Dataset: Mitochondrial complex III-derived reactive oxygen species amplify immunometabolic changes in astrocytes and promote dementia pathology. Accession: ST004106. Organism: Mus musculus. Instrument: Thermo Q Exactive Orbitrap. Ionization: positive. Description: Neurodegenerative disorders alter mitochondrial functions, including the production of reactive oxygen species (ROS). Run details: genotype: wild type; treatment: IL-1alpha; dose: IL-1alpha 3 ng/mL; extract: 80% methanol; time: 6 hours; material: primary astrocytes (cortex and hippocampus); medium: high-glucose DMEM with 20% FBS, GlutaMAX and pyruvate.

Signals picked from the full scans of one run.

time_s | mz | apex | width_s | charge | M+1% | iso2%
114 | 419.240 | 7.4e4 | 7 | - | - | -
114 | 330.246 | 6.7e4 | 13 | - | - | -
114 | 356.261 | 6.6e4 | 11 | - | - | -
114 | 757.619 | 5.9e4 | 12 | - | - | -
114 | 195.138 | 5.7e4 | 9 | - | - | -
114 | 788.543 | 5.4e4 | 6 | - | - | -
114 | 717.589 | 5.1e4 | 10 | - | - | -
114 | 358.222 | 5.1e4 | 14 | - | - | -
114 | 486.305 | 4.0e4 | 8 | - | - | -
115 | 675.542 | 4.2e5 | 11 | 1 | 36 | -
115 | 267.122 | 2.8e5 | 11 | - | - | -
115 | 285.133 | 2.6e5 | 7 | - | - | -
115 | 384.295 | 2.3e5 | 15 | 1 | 21 | -
115 | 309.159 | 1.3e5 | 12 | - | - | -
115 | 725.557 | 1.0e5 | 8 | - | - | -
115 | 243.182 | 8.7e4 | 18 | - | - | -
115 | 230.175 | 8.7e4 | 10 | - | - | -
115 | 367.268 | 7.8e4 | 11 | - | - | -
115 | 213.148 | 7.0e4 | 11 | - | - | -
115 | 554.287 | 5.1e4 | 12 | - | - | -
115 | 194.084 | 4.2e4 | 20 | - | - | -
118 | 259.130 | 4.0e4 | 5 | - | - | -
120 | 297.084 | 4.5e4 | 9 | - | - | -
121 | 309.226 | 4.1e5 | 14 | 1 | 17 | -
121 | 326.253 | 2.4e5 | 15 | 1 | 17 | -
121 | 172.169 | 6.0e4 | 17 | - | - | -
121 | 379.248 | 5.1e4 | 14 | - | - | -
124 | 696.436 | 5.7e4 | 16 | - | - | -
124 | 291.179 | 4.4e4 | 10 | - | - | -
125 | 251.185 | 3.5e5 | 9 | 1 | 11 | -
125 | 448.341 | 2.6e5 | 17 | 1 | 30 | -
125 | 428.373 | 2.3e5 | 17 | 1 | 24 | -
125 | 508.375 | 2.0e5 | 19 | 1 | 28 | -
125 | 230.211 | 1.9e5 | 10 | - | - | -
125 | 608.384 | 1.9e5 | 15 | 1 | 31 | -
125 | 570.354 | 1.4e5 | 19 | 1 | 38 | -
125 | 424.341 | 1.4e5 | 18 | - | - | -
125 | 288.289 | 1.2e5 | 27 | - | - | -
125 | 572.370 | 1.2e5 | 20 | 1 | 31 | -
125 | 652.410 | 1.1e5 | 16 | 1 | 35 | -
125 | 506.360 | 1.1e5 | 19 | 1 | 36 | -
125 | 568.338 | 1.1e5 | 19 | 1 | 39 | -
125 | 288.253 | 9.8e4 | 17 | - | - | -
125 | 550.386 | 9.0e4 | 19 | - | - | -
125 | 434.338 | 8.0e4 | 24 | - | - | -
125 | 530.287 | 7.8e4 | 20 | 1 | 31 | -
125 | 207.159 | 7.4e4 | 11 | - | - | -
125 | 330.263 | 6.4e4 | 17 | - | - | -
125 | 446.325 | 5.7e4 | 20 | - | - | -
125 | 412.341 | 5.6e4 | 19 | - | - | -
125 | 414.357 | 5.5e4 | 20 | - | - | -
125 | 218.153 | 5.2e4 | 11 | - | - | -
125 | 450.358 | 5.0e4 | 15 | - | - | -
125 | 318.299 | 4.6e4 | 18 | - | - | -
125 | 285.094 | 4.4e4 | 12 | - | - | -
126 | 546.354 | 3.1e5 | 18 | 1 | 32 | -
126 | 564.358 | 2.4e5 | 15 | - | - | -
126 | 545.342 | 1.8e5 | 23 | - | - | -
126 | 494.360 | 1.2e5 | 19 | 1 | 25 | -
126 | 357.235 | 5.1e4 | 10 | - | - | -
126 | 538.386 | 4.9e4 | 18 | - | - | -
128 | 197.000 | 1.6e5 | 34 | - | - | -
128 | 222.134 | 6.4e4 | 5 | - | - | -
128 | 143.118 | 5.4e4 | 37 | - | - | -
128 | 238.027 | 4.7e4 | 30 | - | - | -
128 | 113.107 | 4.2e4 | 21 | - | - | -
130 | 99.055 | 2.9e5 | 35 | - | - | -
130 | 565.361 | 7.5e4 | 16 | - | - | -
130 | 85.039 | 7.4e4 | 30 | - | - | -
130 | 216.195 | 5.7e4 | 10 | - | - | -
131 | 476.306 | 3.5e5 | 13 | 1 | 23 | -
131 | 520.334 | 3.4e5 | 16 | 1 | 27 | -
131 | 480.344 | 2.3e5 | 25 | 1 | 28 | -
131 | 128.070 | 9.0e4 | 302 | - | - | -
131 | 116.107 | 4.8e4 | 27 | - | - | -
131 | 148.097 | 4.4e4 | 77 | - | - | -
133 | 432.279 | 3.3e5 | 11 | 1 | 18 | -
133 | 332.330 | 2.7e5 | 30 | 1 | 29 | -
133 | 510.355 | 1.9e5 | 30 | 1 | 39 | -
133 | 274.273 | 1.7e5 | 27 | - | - | -
133 | 86.096 | 6.7e4 | 120 | - | - | -
133 | 396.310 | 6.5e4 | 23 | - | - | -
133 | 128.143 | 4.3e4 | 24 | - | - | -
133 | 246.152 | 4.2e4 | 9 | - | - | -
134 | 466.329 | 1.7e5 | 32 | - | - | -
134 | 526.292 | 6.6e4 | 28 | - | - | -
134 | 83.058 | 5.9e4 | 39 | - | - | -
135 | 193.143 | 1.8e5 | 9 | - | - | -
135 | 386.326 | 6.0e4 | 27 | - | - | -
135 | 96.064 | 4.9e4 | 69 | - | - | -
136 | 150.102 | 4.5e5 | 5 | - | - | -
136 | 139.098 | 4.4e5 | 11 | - | - | -
136 | 138.102 | 4.3e5 | 5 | - | - | -
136 | 181.108 | 4.3e5 | 5 | - | - | -
136 | 164.093 | 4.3e5 | 5 | - | - | -
136 | 190.108 | 4.3e5 | 5 | - | - | -
136 | 178.108 | 4.1e5 | 5 | - | - | -
136 | 145.097 | 4.0e5 | 11 | - | - | -
136 | 168.113 | 3.9e5 | 5 | - | - | -
136 | 126.066 | 3.8e5 | 11 | - | - | -
136 | 194.103 | 3.7e5 | 5 | - | - | -
136 | 177.113 | 3.7e5 | 5 | - | - | -
136 | 170.092 | 3.7e5 | 5 | - | - | -
136 | 206.103 | 3.6e5 | 5 | - | - | -
136 | 202.108 | 3.6e5 | 5 | - | - | -
136 | 138.066 | 3.5e5 | 5 | - | - | -
136 | 208.119 | 3.5e5 | 5 | - | - | -
136 | 169.108 | 3.4e5 | 5 | - | - | -
136 | 176.093 | 3.3e5 | 5 | - | - | -
136 | 123.066 | 3.3e5 | 5 | - | - | -
136 | 165.077 | 3.3e5 | 5 | - | - | -
136 | 182.092 | 3.2e5 | 5 | - | - | -
136 | 126.102 | 3.2e5 | 11 | - | - | -
136 | 192.124 | 3.2e5 | 5 | - | - | -
136 | 156.076 | 3.2e5 | 5 | - | - | -
136 | 113.071 | 3.1e5 | 23 | - | - | -
136 | 207.124 | 3.0e5 | 5 | - | - | -
136 | 141.077 | 3.0e5 | 11 | - | - | -
136 | 209.103 | 3.0e5 | 5 | - | - | -
136 | 184.108 | 3.0e5 | 5 | - | - | -
136 | 148.087 | 2.9e5 | 5 | - | - | -
136 | 205.108 | 2.8e5 | 5 | - | - | -
136 | 204.124 | 2.7e5 | 5 | - | - | -
136 | 197.103 | 2.7e5 | 5 | - | - | -
136 | 232.119 | 2.6e5 | 5 | - | - | -
136 | 223.118 | 2.6e5 | 5 | - | - | -
136 | 191.092 | 2.6e5 | 5 | - | - | -
136 | 216.124 | 2.5e5 | 5 | - | - | -
136 | 247.130 | 2.5e5 | 6 | - | - | -
136 | 189.113 | 2.4e5 | 5 | - | - | -
136 | 195.124 | 2.4e5 | 5 | - | - | -
136 | 233.114 | 2.4e5 | 5 | - | - | -
136 | 142.097 | 2.3e5 | 5 | - | - | -
136 | 188.093 | 2.3e5 | 5 | - | - | -
136 | 128.082 | 2.3e5 | 11 | - | - | -
136 | 229.119 | 2.3e5 | 5 | - | - | -
136 | 236.114 | 2.2e5 | 5 | - | - | -
136 | 203.103 | 2.2e5 | 5 | - | - | -
136 | 211.118 | 2.2e5 | 5 | - | - | -
136 | 234.134 | 2.2e5 | 5 | - | - | -
136 | 164.082 | 2.2e5 | 11 | - | - | -
136 | 166.108 | 2.2e5 | 10 | - | - | -
136 | 195.087 | 2.1e5 | 5 | - | - | -
136 | 218.103 | 2.1e5 | 5 | - | - | -
136 | 153.113 | 2.1e5 | 5 | - | - | -
136 | 222.134 | 2.1e5 | 10 | - | - | -
136 | 161.082 | 2.1e5 | 10 | - | - | -
136 | 259.130 | 2.0e5 | 5 | - | - | -
136 | 196.108 | 2.0e5 | 5 | - | - | -
136 | 153.077 | 2.0e5 | 5 | - | - | -
136 | 155.081 | 2.0e5 | 19 | - | - | -
136 | 139.086 | 2.0e5 | 14 | - | - | -
136 | 114.066 | 1.9e5 | 23 | - | - | -
136 | 158.092 | 1.9e5 | 5 | - | - | -
136 | 157.097 | 1.9e5 | 10 | - | - | -
136 | 245.114 | 1.9e5 | 5 | - | - | -
136 | 250.129 | 1.9e5 | 5 | - | - | -
136 | 183.124 | 1.9e5 | 11 | - | - | -
136 | 235.130 | 1.9e5 | 8 | - | - | -
136 | 180.088 | 1.9e5 | 10 | - | - | -
136 | 231.135 | 1.8e5 | 10 | - | - | -
136 | 221.103 | 1.8e5 | 5 | - | - | -
136 | 256.130 | 1.8e5 | 10 | - | - | -
136 | 196.119 | 1.7e5 | 5 | - | - | -
136 | 180.113 | 1.7e5 | 5 | - | - | -
136 | 262.129 | 1.7e5 | 9 | - | - | -
136 | 134.071 | 1.7e5 | 11 | - | - | -
136 | 205.119 | 1.6e5 | 9 | - | - | -
136 | 168.076 | 1.6e5 | 11 | - | - | -
136 | 235.118 | 1.6e5 | 5 | - | - | -
136 | 243.135 | 1.6e5 | 5 | - | - | -
136 | 273.145 | 1.6e5 | 6 | - | - | -
136 | 178.097 | 1.6e5 | 11 | - | - | -
136 | 174.077 | 1.6e5 | 6 | - | - | -
136 | 182.103 | 1.5e5 | 11 | - | - | -
136 | 183.087 | 1.5e5 | 5 | - | - | -
136 | 141.066 | 1.5e5 | 20 | - | - | -
136 | 143.081 | 1.5e5 | 21 | - | - | -
136 | 192.088 | 1.5e5 | 5 | - | - | -
136 | 246.134 | 1.5e5 | 9 | - | - | -
136 | 221.114 | 1.5e5 | 13 | - | - | -
136 | 142.061 | 1.5e5 | 11 | - | - | -
136 | 238.129 | 1.5e5 | 5 | - | - | -
136 | 215.103 | 1.4e5 | 5 | - | - | -
136 | 224.114 | 1.4e5 | 5 | - | - | -
136 | 219.123 | 1.4e5 | 5 | - | - | -
136 | 172.108 | 1.4e5 | 11 | - | - | -
136 | 248.114 | 1.4e5 | 8 | - | - | -
136 | 194.092 | 1.4e5 | 5 | - | - | -
136 | 191.129 | 1.4e5 | 6 | - | - | -
136 | 212.102 | 1.3e5 | 6 | - | - | -
136 | 162.102 | 1.3e5 | 13 | - | - | -
136 | 187.097 | 1.3e5 | 5 | - | - | -
136 | 198.123 | 1.3e5 | 14 | - | - | -
136 | 152.093 | 1.3e5 | 6 | - | - | -
136 | 244.119 | 1.3e5 | 5 | - | - | -
136 | 270.145 | 1.3e5 | 9 | - | - | -
136 | 204.087 | 1.3e5 | 5 | - | - | -
136 | 222.098 | 1.2e5 | 9 | - | - | -
136 | 206.140 | 1.2e5 | 14 | - | - | -
136 | 277.140 | 1.2e5 | 5 | - | - | -
136 | 135.066 | 1.2e5 | 15 | - | - | -
136 | 150.066 | 1.2e5 | 5 | - | - | -
136 | 169.097 | 1.2e5 | 14 | - | - | -
136 | 214.108 | 1.2e5 | 11 | - | - | -
136 | 144.113 | 1.2e5 | 11 | - | - | -
136 | 156.113 | 1.2e5 | 11 | - | - | -
136 | 208.108 | 1.1e5 | 5 | - | - | -
136 | 144.076 | 1.1e5 | 11 | - | - | -
136 | 241.119 | 1.1e5 | 11 | - | - | -
136 | 120.055 | 1.1e5 | 74 | - | - | -
136 | 218.139 | 1.1e5 | 14 | - | - | -
136 | 242.114 | 1.1e5 | 9 | - | - | -
136 | 177.077 | 1.0e5 | 10 | - | - | -
136 | 210.123 | 1.0e5 | 13 | - | - | -
136 | 141.102 | 1.0e5 | 14 | - | - | -
136 | 129.066 | 1.0e5 | 35 | - | - | -
136 | 228.124 | 1.0e5 | 14 | - | - | -
136 | 170.128 | 9.9e4 | 40 | - | - | -
136 | 121.076 | 9.6e4 | 23 | - | - | -
136 | 257.114 | 9.3e4 | 9 | - | - | -
136 | 248.150 | 9.1e4 | 10 | - | - | -
136 | 123.091 | 9.0e4 | 28 | - | - | -
136 | 249.134 | 8.9e4 | 8 | - | - | -
136 | 213.098 | 8.8e4 | 13 | - | - | -
136 | 173.082 | 8.7e4 | 11 | - | - | -
136 | 180.076 | 8.6e4 | 11 | - | - | -
136 | 164.118 | 8.6e4 | 9 | - | - | -
136 | 114.055 | 7.9e4 | 45 | - | - | -
136 | 203.092 | 7.8e4 | 11 | - | - | -
136 | 127.098 | 7.6e4 | 19 | - | - | -
136 | 152.118 | 7.3e4 | 20 | - | - | -
136 | 113.082 | 7.2e4 | 21 | - | - | -
136 | 139.061 | 7.1e4 | 13 | - | - | -
136 | 150.077 | 7.1e4 | 20 | - | - | -
136 | 173.092 | 7.0e4 | 23 | - | - | -
136 | 190.097 | 6.2e4 | 13 | - | - | -
136 | 127.050 | 6.1e4 | 43 | - | - | -
136 | 159.113 | 5.6e4 | 19 | - | - | -
136 | 169.072 | 5.6e4 | 13 | - | - | -
136 | 90.091 | 5.6e4 | 37 | - | - | -
136 | 153.102 | 5.5e4 | 34 | - | - | -
136 | 272.150 | 5.4e4 | 11 | - | - | -
136 | 185.092 | 5.3e4 | 47 | - | - | -
136 | 135.055 | 5.2e4 | 44 | - | - | -
136 | 160.087 | 4.9e4 | 19 | - | - | -
136 | 203.139 | 4.8e4 | 11 | - | - | -
136 | 210.170 | 4.8e4 | 9 | - | - | -
136 | 171.076 | 4.7e4 | 34 | - | - | -
138 | 388.253 | 2.3e5 | 15 | - | - | -
138 | 369.078 | 7.6e4 | 14 | - | - | -
138 | 218.128 | 5.5e4 | 13 | - | - | -
138 | 153.066 | 5.3e4 | 37 | - | - | -
138 | 230.247 | 4.3e4 | 14 | - | - | -
140 | 73.076 | 4.1e5 | 13 | - | - | -
140 | 131.081 | 4.1e5 | 6 | - | - | -
140 | 102.066 | 3.8e5 | 6 | - | - | -
140 | 111.091 | 2.8e5 | 13 | - | - | -
140 | 130.097 | 2.5e5 | 11 | - | - | -
140 | 116.082 | 2.0e5 | 11 | - | - | -
140 | 87.055 | 1.5e5 | 15 | - | - | -
140 | 108.055 | 1.2e5 | 11 | - | - | -
140 | 84.055 | 1.1e5 | 11 | - | - | -
140 | 100.050 | 1.1e5 | 25 | - | - | -
140 | 89.071 | 9.7e4 | 21 | - | - | -
140 | 100.087 | 9.0e4 | 11 | - | - | -
140 | 109.076 | 8.9e4 | 21 | - | - | -
140 | 99.091 | 7.9e4 | 23 | - | - | -
140 | 114.102 | 7.3e4 | 21 | - | - | -
140 | 111.066 | 5.2e4 | 40 | - | - | -
140 | 75.055 | 5.0e4 | 33 | - | - | -
140 | 96.055 | 4.8e4 | 11 | - | - | -
140 | 117.102 | 4.5e4 | 78 | - | - | -
141 | 117.066 | 1.2e5 | 11 | - | - | -
141 | 87.092 | 5.6e4 | 37 | - | - | -
141 | 167.100 | 3.7e4 | 18 | - | - | -
143 | 344.227 | 1.8e5 | 11 | 1 | 16 | -
143 | 394.294 | 1.3e5 | 23 | - | - | -
143 | 199.119 | 9.8e4 | 14 | - | - | -
143 | 209.139 | 7.6e4 | 13 | - | - | -
143 | 112.050 | 6.5e4 | 34 | - | - | -
143 | 271.166 | 4.9e4 | 27 | - | - | -
143 | 205.097 | 4.3e4 | 8 | - | - | -
144 | 372.310 | 3.8e5 | 22 | 1 | 22 | -
144 | 482.323 | 3.2e5 | 23 | - | - | -
144 | 518.321 | 3.0e5 | 29 | 1 | 30 | -
144 | 370.294 | 2.8e5 | 20 | 1 | 17 | -
144 | 300.201 | 2.2e5 | 10 | - | - | -
144 | 304.299 | 1.7e5 | 27 | - | - | -
144 | 502.292 | 1.6e5 | 22 | 1 | 26 | -
144 | 438.297 | 1.6e5 | 22 | - | - | -
144 | 480.308 | 1.4e5 | 26 | 1 | 23 | -
144 | 464.313 | 1.4e5 | 25 | - | - | -
144 | 482.360 | 1.1e5 | 25 | - | - | -
144 | 442.352 | 1.1e5 | 23 | - | - | -
144 | 508.339 | 1.1e5 | 28 | - | - | -
144 | 283.174 | 8.8e4 | 11 | - | - | -
144 | 282.278 | 8.6e4 | 27 | - | - | -
144 | 246.242 | 8.2e4 | 18 | - | - | -
144 | 416.336 | 7.9e4 | 19 | - | - | -
144 | 368.279 | 7.4e4 | 17 | - | - | -
144 | 328.175 | 4.0e4 | 10 | - | - | -
145 | 104.107 | 1.6e5 | 55 | - | - | -
148 | 834.598 | 3.9e4 | 18 | - | - | -
149 | 468.308 | 3.4e5 | 19 | 1 | 26 | -
149 | 300.289 | 3.4e5 | 26 | 1 | 20 | -
149 | 344.279 | 1.3e5 | 17 | 1 | 20 | -
149 | 414.320 | 1.2e5 | 17 | 1 | 20 | -
149 | 454.292 | 1.1e5 | 18 | 1 | 29 | -
149 | 483.327 | 7.2e4 | 26 | - | - | -
149 | 298.273 | 7.2e4 | 19 | - | - | -
149 | 342.263 | 4.7e4 | 15 | - | - | -
149 | 438.320 | 4.5e4 | 18 | - | - | -
149 | 439.301 | 3.9e4 | 18 | - | - | -
150 | 239.148 | 3.5e5 | 9 | 1 | 11 | -
150 | 256.175 | 2.3e5 | 10 | - | - | -
150 | 272.131 | 1.1e5 | 10 | - | - | -
152 | 100.076 | 4.2e5 | 16 | - | - | -
152 | 100.112 | 8.2e4 | 25 | - | - | -
152 | 272.258 | 4.8e4 | 21 | - | - | -
153 | 192.159 | 4.4e4 | 12 | - | - | -
154 | 318.279 | 4.4e4 | 21 | - | - | -
155 | 331.204 | 1.3e5 | 12 | - | - | -
155 | 386.289 | 1.1e5 | 22 | - | - | -
155 | 159.076 | 9.6e4 | 12 | - | - | -
155 | 115.095 | 9.4e4 | 202 | - | - | -
155 | 348.325 | 5.8e4 | 29 | - | - | -
155 | 526.313 | 4.8e4 | 29 | - | - | -
155 | 174.149 | 4.7e4 | 17 | - | - | -
155 | 302.305 | 4.4e4 | 30 | - | - | -
157 | 517.330 | 2.5e5 | 20 | - | - | -
157 | 464.282 | 9.2e4 | 18 | 1 | 35 | -
157 | 500.303 | 8.6e4 | 20 | 1 | 29 | -
157 | 388.305 | 7.2e4 | 22 | - | - | -
157 | 482.293 | 5.3e4 | 20 | - | - | -
158 | 197.001 | 6.5e4 | 13 | - | - | -
161 | 212.149 | 1.1e5 | 10 | - | - | -
161 | 217.104 | 8.5e4 | 10 | - | - | -
161 | 240.180 | 5.3e4 | 8 | - | - | -
161 | 86.023 | 3.9e4 | 75 | - | - | -
162 | 522.286 | 5.4e4 | 17 | - | - | -
162 | 138.091 | 4.7e4 | 21 | - | - | -
162 | 316.248 | 4.5e4 | 17 | - | - | -
163 | 518.335 | 4.6e4 | 17 | - | - | -
165 | 172.096 | 6.7e4 | 13 | - | - | -
165 | 239.079 | 6.7e4 | 11 | - | - | -
165 | 524.298 | 5.6e4 | 30 | - | - | -
165 | 384.274 | 4.1e4 | 17 | - | - | -
166 | 198.052 | 5.7e4 | 9 | - | - | -
170 | 190.143 | 1.0e5 | 12 | - | - | -
170 | 353.047 | 7.9e4 | 11 | - | - | -
171 | 134.081 | 4.7e4 | 7 | - | - | -
174 | 168.123 | 2.5e5 | 7 | - | - | -
174 | 320.294 | 2.1e5 | 20 | 1 | 26 | -
174 | 266.172 | 2.0e5 | 5 | - | - | -
174 | 173.078 | 1.7e5 | 7 | - | - | -
174 | 360.274 | 1.4e5 | 11 | 1 | 19 | -
174 | 302.243 | 1.3e5 | 5 | - | - | -
174 | 358.258 | 1.1e5 | 8 | 1 | 18 | -
174 | 245.186 | 4.8e4 | 7 | - | - | -
174 | 267.145 | 4.4e4 | 9 | - | - | -
174 | 300.216 | 3.8e4 | 8 | - | - | -
175 | 288.216 | 1.7e5 | 7 | 1 | 17 | -
175 | 467.347 | 9.0e4 | 9 | - | - | -
175 | 169.133 | 6.5e4 | 9 | - | - | -
177 | 450.321 | 1.7e5 | 9 | 1 | 29 | -
177 | 432.310 | 1.1e5 | 9 | 1 | 32 | -
177 | 286.201 | 1.0e5 | 7 | - | - | -
177 | 414.299 | 6.3e4 | 9 | - | - | -
177 | 472.303 | 5.5e4 | 9 | - | - | -
177 | 197.077 | 4.8e4 | 7 | - | - | -
177 | 176.128 | 3.7e4 | 5 | - | - | -
178 | 332.242 | 1.6e5 | 9 | 1 | 24 | -
178 | 129.102 | 1.4e5 | 28 | - | - | -
178 | 239.139 | 1.1e5 | 13 | - | - | -
178 | 199.119 | 9.8e4 | 15 | - | - | -
178 | 274.201 | 8.0e4 | 16 | - | - | -
178 | 185.059 | 4.8e4 | 56 | - | - | -
178 | 230.175 | 4.0e4 | 7 | - | - | -
179 | 159.076 | 1.3e5 | 17 | - | - | -
179 | 204.993 | 5.2e4 | 30 | - | - | -
179 | 184.181 | 4.4e4 | 78 | - | - | -
179 | 330.227 | 4.0e4 | 16 | - | - | -
179 | 147.113 | 3.7e4 | 51 | - | - | -
182 | 149.082 | 1.2e5 | 5 | - | - | -
182 | 167.092 | 8.7e4 | 7 | - | - | -
182 | 176.105 | 5.7e4 | 14 | - | - | -
183 | 217.119 | 7.6e4 | 6 | - | - | -
183 | 193.108 | 6.7e4 | 5 | - | - | -
183 | 208.119 | 5.4e4 | 5 | - | - | -
183 | 123.066 | 4.0e4 | 10 | - | - | -
183 | 177.113 | 3.9e4 | 5 | - | - | -
186 | 81.025 | 6.1e4 | 6 | - | - | -
187 | 225.999 | 4.4e4 | 14 | - | - | -
188 | 184.060 | 6.9e4 | 15 | - | - | -
188 | 266.975 | 4.7e4 | 15 | - | - | -
190 | 185.023 | 1.2e5 | 10 | - | - | -
190 | 245.971 | 4.0e4 | 15 | - | - | -
191 | 203.038 | 7.5e4 | 18 | - | - | -
192 | 81.025 | 2.0e5 | 10 | - | - | -
